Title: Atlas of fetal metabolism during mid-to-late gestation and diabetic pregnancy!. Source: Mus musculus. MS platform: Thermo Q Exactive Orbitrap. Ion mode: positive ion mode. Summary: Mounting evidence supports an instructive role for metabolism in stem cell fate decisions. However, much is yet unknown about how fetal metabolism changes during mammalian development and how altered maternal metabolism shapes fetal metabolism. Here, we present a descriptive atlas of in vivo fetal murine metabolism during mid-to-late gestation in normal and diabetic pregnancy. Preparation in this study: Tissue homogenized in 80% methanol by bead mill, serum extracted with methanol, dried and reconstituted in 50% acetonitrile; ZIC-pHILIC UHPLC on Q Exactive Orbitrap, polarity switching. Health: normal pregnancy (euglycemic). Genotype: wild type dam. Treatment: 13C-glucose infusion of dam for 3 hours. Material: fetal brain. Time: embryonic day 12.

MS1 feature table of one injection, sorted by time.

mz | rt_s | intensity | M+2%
253.1794 | 702 | 6.8e3 | -
353.2062 | 702 | 5.7e3 | -
73.0654 | 702 | 5.7e3 | -
161.0734 | 705 | 2.8e4 | -
161.1057 | 705 | 2.4e4 | -
161.1353 | 705 | 2.1e4 | -
162.1253 | 705 | 1.8e4 | -
205.0925 | 705 | 1.5e4 | -
254.1607 | 705 | 9.4e3 | -
212.0331 | 705 | 9.2e3 | -
188.1389 | 705 | 8.2e3 | -
213.1231 | 705 | 6.3e3 | -
116.1072 | 705 | 6.2e3 | -
192.1592 | 705 | 6.1e3 | -
118.0908 | 705 | 5.7e3 | -
244.0328 | 705 | 5.6e3 | -
133.0607 | 705 | 5.0e3 | -
242.9989 | 709 | 1.0e4 | -
104.0593 | 709 | 8.9e3 | -
291.0680 | 709 | 8.7e3 | -
274.9933 | 709 | 6.9e3 | -
207.1337 | 712 | 6.9e4 | -
346.9808 | 712 | 8.0e3 | -
239.9319 | 712 | 6.9e3 | -
290.0338 | 712 | 6.6e3 | -
104.0744 | 712 | 6.5e3 | -
212.1743 | 716 | 6.3e4 | -
122.0064 | 716 | 2.7e4 | -
160.1079 | 716 | 1.5e4 | -
203.9555 | 716 | 1.5e4 | -
487.2121 | 716 | 1.2e4 | -
219.9828 | 716 | 7.5e3 | -
136.9497 | 716 | 6.8e3 | -
262.9063 | 716 | 6.0e3 | -
106.9718 | 716 | 5.4e3 | -
193.0016 | 716 | 5.2e3 | -
184.9198 | 716 | 5.0e3 | -
325.1597 | 719 | 9.8e4 | -
212.0110 | 719 | 7.8e4 | -
128.9535 | 719 | 5.2e4 | -
212.0578 | 719 | 3.6e4 | -
120.9723 | 719 | 2.2e4 | -
347.1414 | 719 | 1.9e4 | -
168.9458 | 719 | 1.7e4 | -
202.9214 | 719 | 1.4e4 | -
275.0904 | 719 | 1.3e4 | -
223.9540 | 719 | 1.2e4 | -
274.0564 | 719 | 1.1e4 | -
277.0942 | 719 | 9.9e3 | -
118.0518 | 719 | 9.5e3 | -
274.9305 | 719 | 6.2e3 | -
242.9065 | 719 | 6.0e3 | -
226.9360 | 719 | 5.7e3 | -
143.0484 | 719 | 5.1e3 | -
198.0068 | 719 | 4.9e3 | -
193.0945 | 723 | 4.8e4 | -
261.1204 | 723 | 3.6e4 | -
144.9273 | 723 | 2.8e4 | -
209.0686 | 723 | 2.6e4 | -
137.9837 | 723 | 2.5e4 | -
256.0584 | 723 | 1.8e4 | -
163.0326 | 723 | 1.4e4 | -
273.9593 | 723 | 9.1e3 | -
375.9369 | 723 | 8.4e3 | -
202.0682 | 723 | 7.7e3 | -
197.0083 | 723 | 6.5e3 | -
188.9575 | 723 | 6.2e3 | -
244.9323 | 723 | 6.1e3 | -
318.9380 | 723 | 5.5e3 | -
104.0673 | 723 | 5.1e3 | -
140.9589 | 723 | 4.5e3 | -
186.9438 | 726 | 2.0e4 | -
162.9288 | 726 | 1.5e4 | -
217.9496 | 726 | 1.4e4 | -
400.8865 | 726 | 1.1e4 | -
162.9067 | 726 | 1.1e4 | -
396.9150 | 726 | 1.1e4 | -
322.9092 | 726 | 1.0e4 | -
96.9576 | 726 | 9.5e3 | -
685.1421 | 726 | 9.4e3 | -
313.9826 | 726 | 8.9e3 | -
405.1986 | 726 | 8.8e3 | -
198.9430 | 726 | 7.6e3 | -
351.9363 | 726 | 7.4e3 | -
222.9205 | 726 | 7.3e3 | -
335.1567 | 726 | 5.7e3 | -
378.9003 | 726 | 5.3e3 | -
370.9810 | 726 | 5.0e3 | -
297.9600 | 730 | 9.7e3 | -
250.9937 | 730 | 6.4e3 | -
432.8857 | 733 | 5.4e3 | -
191.0764 | 736 | 2.1e5 | -
212.1750 | 736 | 9.7e4 | -
147.1304 | 736 | 9.5e4 | -
84.0811 | 736 | 5.0e4 | -
209.0745 | 736 | 4.9e4 | -
251.1344 | 736 | 4.7e4 | -
257.1527 | 736 | 4.4e4 | -
267.1123 | 736 | 3.9e4 | -
231.0688 | 736 | 3.2e4 | -
289.0527 | 736 | 2.7e4 | -
267.0710 | 736 | 2.4e4 | -
249.0667 | 736 | 2.0e4 | -
266.0781 | 736 | 2.0e4 | -
267.0585 | 736 | 1.5e4 | -
246.2424 | 736 | 7.5e3 | -
251.0540 | 736 | 7.2e3 | -
150.0265 | 736 | 5.9e3 | -
147.1591 | 740 | 2.2e5 | -
212.0610 | 740 | 1.1e5 | -
212.1046 | 740 | 8.9e4 | -
315.1995 | 740 | 6.1e4 | -
185.0684 | 740 | 5.1e4 | -
337.1814 | 740 | 4.3e4 | -
315.1870 | 740 | 3.8e4 | -
147.0873 | 740 | 3.6e4 | -
317.2177 | 740 | 3.1e4 | -
226.0857 | 740 | 3.0e4 | -
210.1082 | 740 | 3.0e4 | -
359.1633 | 740 | 3.0e4 | -
331.1643 | 740 | 2.3e4 | -
363.0457 | 740 | 2.2e4 | -
337.1688 | 740 | 1.9e4 | -
423.1819 | 740 | 1.8e4 | -
207.0505 | 740 | 1.8e4 | -
158.0961 | 740 | 1.1e4 | -
167.1064 | 740 | 8.5e3 | -
202.1437 | 740 | 6.9e3 | -
153.0504 | 740 | 6.5e3 | -
147.0926 | 743 | 2.1e5 | -
147.1325 | 743 | 1.8e5 | -
147.1186 | 743 | 1.5e5 | -
212.0147 | 743 | 1.2e5 | -
84.0813 | 743 | 8.8e4 | -
147.1380 | 743 | 6.2e4 | -
512.1467 | 743 | 5.4e4 | -
147.1025 | 743 | 3.7e4 | -
212.1355 | 743 | 3.2e4 | -
212.0529 | 743 | 2.9e4 | -
204.1341 | 743 | 2.5e4 | -
399.1436 | 743 | 2.3e4 | -
207.0917 | 743 | 1.8e4 | -
658.2480 | 743 | 1.8e4 | -
130.1255 | 743 | 1.4e4 | -
130.0698 | 743 | 1.1e4 | -
173.1091 | 743 | 1.0e4 | -
215.1634 | 743 | 9.8e3 | -
384.2200 | 743 | 9.4e3 | -
153.1272 | 743 | 8.3e3 | -
330.2015 | 743 | 8.3e3 | -
157.0857 | 743 | 7.6e3 | -
142.1225 | 743 | 6.7e3 | -
490.1641 | 746 | 1.6e5 | -
191.1023 | 746 | 1.5e5 | -
129.1022 | 746 | 7.2e4 | -
340.1886 | 746 | 3.0e4 | -
262.0498 | 746 | 1.8e4 | -
229.1541 | 746 | 1.7e4 | -
225.0896 | 746 | 1.6e4 | -
382.0136 | 746 | 1.4e4 | -
439.2098 | 746 | 1.4e4 | -
198.1232 | 746 | 1.2e4 | -
252.1371 | 746 | 9.0e3 | -
274.2731 | 746 | 8.9e3 | -
226.1071 | 746 | 8.8e3 | -
166.0494 | 746 | 8.8e3 | -
447.3456 | 746 | 8.5e3 | -
150.0759 | 746 | 8.1e3 | -
304.0655 | 750 | 2.1e5 | 5
660.1713 | 750 | 1.3e5 | 16
339.1024 | 750 | 1.2e5 | -
425.1391 | 750 | 1.1e5 | -
213.0939 | 750 | 6.9e4 | -
789.2504 | 750 | 6.8e4 | -
147.0883 | 750 | 6.6e4 | -
276.0707 | 750 | 6.1e4 | -
326.0894 | 750 | 5.4e4 | -
194.0444 | 750 | 5.0e4 | -
687.1092 | 750 | 4.6e4 | -
286.0550 | 750 | 4.6e4 | -
147.1221 | 750 | 4.2e4 | -
353.1182 | 750 | 4.1e4 | -
367.1339 | 750 | 4.1e4 | -
147.1000 | 750 | 3.9e4 | -
212.1083 | 750 | 3.7e4 | -
258.0602 | 750 | 3.4e4 | -
212.0747 | 750 | 3.4e4 | -
492.1825 | 750 | 3.3e4 | -
533.1635 | 750 | 3.2e4 | -
257.1489 | 750 | 3.2e4 | -
811.2288 | 750 | 2.8e4 | -
681.0988 | 750 | 2.7e4 | -
385.2433 | 750 | 2.7e4 | -
506.1277 | 750 | 2.7e4 | -
212.1113 | 750 | 2.6e4 | -
216.6312 | 750 | 2.6e4 | -
679.2684 | 750 | 2.6e4 | -
492.1388 | 750 | 2.3e4 | -
490.1503 | 750 | 2.0e4 | -
432.2552 | 750 | 1.8e4 | -
833.2091 | 750 | 1.8e4 | -
112.0758 | 750 | 1.5e4 | -
80.5183 | 750 | 1.3e4 | -
534.1275 | 750 | 1.2e4 | -
215.1023 | 750 | 1.2e4 | -
669.1389 | 750 | 1.1e4 | -
229.1989 | 750 | 1.1e4 | -
256.1752 | 750 | 1.0e4 | -
201.1592 | 750 | 1.0e4 | -
104.0429 | 750 | 9.8e3 | -
274.1754 | 750 | 8.8e3 | -
284.2941 | 750 | 6.9e3 | -
113.0711 | 750 | 6.7e3 | -
555.1456 | 753 | 2.0e5 | 9
360.0317 | 753 | 1.7e5 | -
147.0941 | 753 | 1.4e5 | -
212.1299 | 753 | 9.6e4 | -
174.1235 | 753 | 4.8e4 | -
257.1795 | 753 | 4.7e4 | -
385.0717 | 753 | 3.8e4 | -
212.0651 | 753 | 2.8e4 | -
401.0494 | 753 | 2.7e4 | -
212.0718 | 753 | 2.6e4 | -
382.1996 | 753 | 2.4e4 | -
571.1189 | 753 | 2.3e4 | -
252.1629 | 753 | 2.0e4 | -
212.1391 | 753 | 2.0e4 | -
348.0716 | 753 | 1.7e4 | -
442.0220 | 753 | 1.2e4 | -
201.1121 | 753 | 1.2e4 | -
464.0171 | 753 | 1.1e4 | -
344.2274 | 753 | 1.0e4 | -
171.1719 | 753 | 9.2e3 | -
184.1332 | 753 | 8.4e3 | -
226.1794 | 753 | 7.7e3 | -
212.1770 | 756 | 1.4e5 | -
366.0397 | 756 | 9.4e4 | -
250.0504 | 756 | 9.0e4 | -
251.1595 | 756 | 6.0e4 | -
212.0553 | 756 | 3.3e4 | -
407.0538 | 756 | 2.2e4 | -
212.0780 | 756 | 2.0e4 | -
342.2014 | 756 | 1.9e4 | -
316.1611 | 756 | 1.8e4 | -
147.1271 | 756 | 1.7e4 | -
186.1234 | 756 | 1.4e4 | -
423.0310 | 756 | 1.3e4 | -
300.1941 | 756 | 1.2e4 | -
459.0481 | 756 | 1.0e4 | -
170.1286 | 756 | 9.6e3 | -
171.0881 | 756 | 8.5e3 | -
394.1882 | 756 | 7.9e3 | -
212.0109 | 760 | 1.0e5 | -
212.1257 | 760 | 9.1e4 | -
388.0218 | 760 | 3.0e4 | -
236.0727 | 760 | 2.5e4 | -
243.1369 | 760 | 1.8e4 | -
709.9330 | 760 | 1.4e4 | -
285.0686 | 760 | 1.2e4 | -
104.0728 | 760 | 1.1e4 | -
369.0558 | 760 | 7.3e3 | -
253.1468 | 760 | 6.4e3 | -
212.1192 | 763 | 1.8e4 | -
402.1635 | 763 | 8.1e3 | -
249.1957 | 766 | 7.5e3 | -
219.1336 | 769 | 1.6e4 | -
421.3207 | 769 | 8.3e3 | -
175.1413 | 773 | 1.1e5 | -
70.0650 | 773 | 3.8e4 | -
165.0672 | 773 | 1.9e4 | -
180.1016 | 773 | 8.6e3 | -
213.1232 | 773 | 8.3e3 | -
220.1772 | 773 | 7.4e3 | -
370.2326 | 773 | 7.3e3 | -
232.1175 | 773 | 6.9e3 | -
353.2061 | 773 | 6.5e3 | -
315.1489 | 773 | 6.5e3 | -
164.1282 | 773 | 6.3e3 | -
386.2058 | 776 | 1.9e5 | -
175.1311 | 776 | 3.6e4 | -
179.0902 | 776 | 1.4e4 | -
710.0764 | 776 | 1.2e4 | -
175.2424 | 776 | 9.9e3 | -
187.0960 | 776 | 8.8e3 | -
73.0638 | 776 | 8.7e3 | -
140.0210 | 776 | 8.3e3 | -
408.1874 | 776 | 8.0e3 | -
206.1022 | 776 | 7.8e3 | -
475.0374 | 776 | 7.3e3 | -
172.1693 | 776 | 7.2e3 | -
185.1169 | 776 | 7.1e3 | -
103.0869 | 776 | 6.3e3 | -
158.0922 | 780 | 1.5e5 | -
219.0824 | 780 | 1.1e5 | -
219.1082 | 780 | 5.8e4 | -
238.1143 | 780 | 4.8e4 | -
349.2297 | 780 | 3.0e4 | -
130.0974 | 780 | 2.8e4 | -
254.0917 | 780 | 2.8e4 | -
213.0744 | 780 | 2.7e4 | -
253.0957 | 780 | 2.5e4 | -
295.0769 | 780 | 2.4e4 | -
371.2116 | 780 | 2.3e4 | -
203.0062 | 780 | 2.0e4 | -
212.0512 | 780 | 1.8e4 | -
391.0516 | 780 | 1.5e4 | -
259.0747 | 780 | 1.5e4 | -
318.9379 | 780 | 1.1e4 | -
242.1574 | 780 | 1.1e4 | -
164.0915 | 780 | 9.7e3 | -
160.1329 | 780 | 8.4e3 | -
118.1004 | 780 | 7.2e3 | -
190.1438 | 780 | 7.0e3 | -
112.0507 | 780 | 6.6e3 | -
216.1594 | 780 | 6.1e3 | -
237.1227 | 780 | 4.9e3 | -
123.0403 | 783 | 9.9e4 | 15
146.1649 | 783 | 6.6e4 | -
175.1339 | 783 | 5.3e4 | -
175.1381 | 783 | 4.7e4 | -
178.1286 | 783 | 4.6e4 | -
175.1019 | 783 | 4.5e4 | -
237.0805 | 783 | 3.4e4 | -
235.0562 | 783 | 1.7e4 | -
621.4424 | 783 | 1.5e4 | -
317.0589 | 783 | 1.4e4 | -
235.0975 | 783 | 1.2e4 | -
87.0788 | 783 | 9.8e3 | -
186.1121 | 783 | 9.4e3 | -
198.0968 | 783 | 9.3e3 | -
317.0465 | 783 | 9.0e3 | -
244.9324 | 783 | 8.8e3 | -
195.0648 | 783 | 8.6e3 | -
176.9614 | 783 | 8.2e3 | -
253.1794 | 783 | 7.6e3 | -
330.2012 | 783 | 7.4e3 | -
354.0349 | 783 | 7.2e3 | -
127.0752 | 783 | 6.9e3 | -
198.0069 | 783 | 6.8e3 | -
175.1807 | 786 | 2.1e5 | -
175.1117 | 786 | 1.9e5 | -
255.0969 | 786 | 3.4e4 | -
128.1069 | 786 | 7.5e3 | -
332.0528 | 786 | 6.1e3 | -
157.1697 | 790 | 1.8e4 | -
218.1382 | 790 | 1.3e4 | -
264.1586 | 790 | 7.4e3 | -
186.9115 | 790 | 6.9e3 | -
388.3410 | 790 | 5.9e3 | -
183.0977 | 790 | 5.8e3 | -
245.1491 | 790 | 4.9e3 | -
137.0708 | 793 | 1.2e5 | -
400.8863 | 793 | 1.6e4 | -
396.9149 | 793 | 1.4e4 | -
291.0678 | 793 | 1.3e4 | -
217.9495 | 793 | 1.1e4 | -
242.9989 | 793 | 8.5e3 | -
266.9141 | 793 | 6.8e3 | -
192.1671 | 793 | 6.6e3 | -
215.0760 | 793 | 6.3e3 | -
164.0666 | 796 | 1.6e5 | 16
212.0643 | 796 | 3.0e4 | -
220.9247 | 796 | 1.7e4 | -
275.0903 | 796 | 1.7e4 | -
322.9093 | 796 | 1.3e4 | -
201.9726 | 796 | 1.2e4 | -
391.9596 | 796 | 1.1e4 | -
157.0283 | 796 | 1.0e4 | -
313.9824 | 796 | 1.0e4 | -
200.1833 | 796 | 8.6e3 | -
239.9318 | 796 | 7.7e3 | -
220.1772 | 796 | 7.4e3 | -
240.1702 | 796 | 6.8e3 | -
134.0809 | 796 | 6.6e3 | -
271.2261 | 796 | 5.8e3 | -
312.9993 | 796 | 5.7e3 | -
415.2101 | 796 | 5.5e3 | -
223.9539 | 799 | 1.3e4 | -
621.3173 | 799 | 8.9e3 | -
215.0158 | 799 | 8.8e3 | -
151.0863 | 799 | 7.0e3 | -
306.1803 | 799 | 6.5e3 | -
218.9357 | 799 | 5.0e3 | -
175.1775 | 803 | 2.8e4 | -
257.1488 | 803 | 2.0e4 | -
163.0326 | 803 | 1.9e4 | -
252.1627 | 803 | 1.5e4 | -
225.1225 | 803 | 8.7e3 | -
171.0535 | 803 | 6.1e3 | -
82.0142 | 803 | 6.1e3 | -
286.2004 | 803 | 5.8e3 | -
226.1070 | 803 | 5.4e3 | -
147.1683 | 803 | 5.3e3 | -
260.0100 | 803 | 4.9e3 | -
142.9479 | 806 | 5.4e4 | -
451.1183 | 806 | 5.0e4 | -
473.1006 | 806 | 2.0e4 | -
222.9205 | 806 | 7.8e3 | -
117.1024 | 806 | 6.7e3 | -
103.0869 | 806 | 6.5e3 | -
